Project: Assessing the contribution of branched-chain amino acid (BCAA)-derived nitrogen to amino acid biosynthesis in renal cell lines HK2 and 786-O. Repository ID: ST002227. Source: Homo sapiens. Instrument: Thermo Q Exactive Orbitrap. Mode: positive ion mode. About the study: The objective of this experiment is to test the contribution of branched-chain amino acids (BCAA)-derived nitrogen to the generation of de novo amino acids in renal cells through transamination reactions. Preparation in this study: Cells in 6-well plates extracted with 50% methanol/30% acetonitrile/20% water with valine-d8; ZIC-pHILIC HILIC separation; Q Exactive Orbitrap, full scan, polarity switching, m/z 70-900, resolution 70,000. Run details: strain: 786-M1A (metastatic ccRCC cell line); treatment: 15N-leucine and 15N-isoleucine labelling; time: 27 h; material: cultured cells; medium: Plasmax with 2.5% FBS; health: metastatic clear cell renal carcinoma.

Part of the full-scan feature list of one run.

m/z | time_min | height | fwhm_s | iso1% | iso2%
104.070 | 7.66 | 1.1e7 | 15 | 5 | -
141.113 | 7.68 | 1.3e6 | 9 | - | -
117.067 | 7.70 | 1.1e6 | 9 | - | -
83.060 | 7.72 | 2.1e6 | 13 | - | -
100.112 | 7.72 | 1.5e6 | 61 | - | -
198.089 | 7.74 | 5.8e6 | 23 | 7 | -
205.068 | 7.78 | 9.3e6 | 25 | 7 | -
124.087 | 7.83 | 2.1e6 | 24 | - | -
83.060 | 7.95 | 2.1e6 | 12 | - | -
100.112 | 7.95 | 1.3e6 | 14 | - | -
101.071 | 7.97 | 1.6e6 | 5 | - | -
111.066 | 8.04 | 1.9e6 | 32 | - | -
247.057 | 8.04 | 1.5e6 | 21 | - | -
175.107 | 8.06 | 1.1e6 | 19 | 9 | -
124.087 | 8.12 | 2.1e6 | 66 | - | -
104.070 | 8.21 | 7.3e6 | 5 | - | -
101.071 | 8.21 | 1.7e6 | 19 | - | -
100.112 | 8.21 | 1.4e6 | 17 | - | -
104.070 | 8.34 | 7.6e6 | 14 | - | -
83.060 | 8.34 | 2.0e6 | 27 | - | -
114.091 | 8.36 | 2.9e6 | 82 | - | -
141.113 | 8.36 | 1.5e6 | 11 | - | -
111.117 | 8.36 | 1.2e6 | 38 | - | -
163.115 | 8.40 | 1.4e6 | 13 | - | -
104.070 | 8.53 | 7.4e6 | 13 | - | -
83.060 | 8.55 | 2.1e6 | 15 | - | -
141.113 | 8.55 | 1.5e6 | 18 | - | -
128.953 | 8.55 | 1.3e6 | 55 | - | -
111.066 | 8.70 | 2.1e6 | 38 | - | -
146.980 | 8.76 | 4.1e6 | 104 | - | -
262.128 | 8.76 | 2.2e6 | 19 | 10 | -
141.113 | 8.76 | 1.4e6 | 25 | - | -
102.055 | 8.80 | 3.6e6 | 8 | 6 | -
84.044 | 8.82 | 1.2e6 | 56 | - | -
120.065 | 8.87 | 2.5e7 | 20 | 5 | 1
234.076 | 8.87 | 1.8e7 | 33 | 7 | 4
216.066 | 8.87 | 1.8e6 | 37 | 9 | -
250.050 | 8.87 | 1.4e6 | 34 | - | -
128.017 | 8.87 | 1.1e6 | 5 | - | -
171.112 | 8.91 | 9.3e6 | 127 | - | -
101.071 | 8.91 | 1.6e6 | 10 | - | -
194.084 | 8.93 | 8.7e6 | 38 | - | -
212.095 | 8.95 | 6.0e7 | 38 | 7 | 5
167.048 | 8.99 | 4.6e6 | 13 | 5 | 5
126.022 | 9.01 | 5.2e7 | 16 | 0 | 5
349.117 | 9.01 | 2.9e6 | 27 | - | -
251.036 | 9.01 | 2.1e6 | 13 | - | -
190.107 | 9.03 | 4.7e6 | 117 | - | -
148.003 | 9.03 | 1.9e6 | 20 | - | -
127.025 | 9.03 | 1.2e6 | 16 | - | -
104.070 | 9.05 | 1.1e7 | 6 | - | -
124.087 | 9.07 | 1.8e6 | 277 | - | -
111.117 | 9.09 | 1.1e6 | 25 | - | -
83.060 | 9.12 | 2.0e6 | 9 | - | -
111.066 | 9.12 | 2.0e6 | 6 | - | -
100.112 | 9.14 | 1.8e6 | 56 | - | -
141.113 | 9.14 | 1.3e6 | 28 | - | -
146.165 | 9.14 | 1.3e6 | 51 | - | -
111.066 | 9.20 | 1.9e6 | 10 | - | -
133.080 | 9.20 | 1.7e6 | 4 | - | -
132.066 | 9.22 | 1.8e7 | 9 | 5 | 1
132.076 | 9.33 | 1.3e9 | 5 | - | -
156.076 | 9.33 | 4.3e7 | 13 | 6 | -
110.071 | 9.33 | 6.3e6 | 11 | - | -
101.071 | 9.33 | 2.0e6 | 52 | - | -
178.058 | 9.33 | 1.7e6 | 11 | - | -
133.073 | 9.35 | 1.9e7 | 6 | - | -
132.059 | 9.37 | 6.2e6 | 20 | - | -
91.052 | 9.37 | 2.0e6 | 19 | - | -
132.072 | 9.41 | 2.8e7 | 14 | - | -
132.071 | 9.41 | 1.7e7 | 18 | - | -
132.117 | 9.41 | 5.2e6 | 8 | - | -
343.164 | 9.41 | 3.4e6 | 28 | 22 | -
90.055 | 9.43 | 2.8e7 | 20 | 3 | -
132.061 | 9.43 | 1.1e7 | 19 | - | -
132.070 | 9.43 | 6.8e6 | 19 | - | -
83.060 | 9.43 | 3.0e6 | 18 | - | -
154.058 | 9.43 | 2.6e6 | 15 | - | -
136.047 | 9.43 | 1.2e6 | 11 | - | -
132.081 | 9.46 | 1.6e7 | 11 | - | -
104.107 | 9.46 | 4.5e6 | 6 | - | -
263.145 | 9.48 | 1.9e7 | 12 | 9 | -
325.153 | 9.48 | 1.6e6 | 21 | - | -
132.076 | 9.50 | 2.5e9 | 17 | 0 | -
133.080 | 9.50 | 1.1e8 | 20 | 2 | -
133.073 | 9.50 | 2.5e7 | 16 | 4 | -
114.066 | 9.50 | 6.9e6 | 14 | - | -
285.127 | 9.50 | 1.6e6 | 12 | - | -
542.230 | 9.52 | 2.3e6 | 11 | - | -
132.120 | 9.54 | 1.9e6 | 12 | - | -
258.155 | 9.54 | 1.1e6 | 7 | - | -
132.091 | 9.56 | 1.2e7 | 19 | - | -
132.118 | 9.56 | 5.2e6 | 14 | - | -
411.160 | 9.56 | 3.8e6 | 15 | - | -
132.033 | 9.56 | 3.5e6 | 5 | - | -
132.057 | 9.56 | 2.7e6 | 20 | - | -
132.086 | 9.56 | 2.1e6 | 6 | - | -
283.109 | 9.56 | 1.5e6 | 19 | - | -
258.223 | 9.56 | 1.2e6 | 19 | - | -
389.178 | 9.58 | 1.8e7 | 15 | 12 | 4
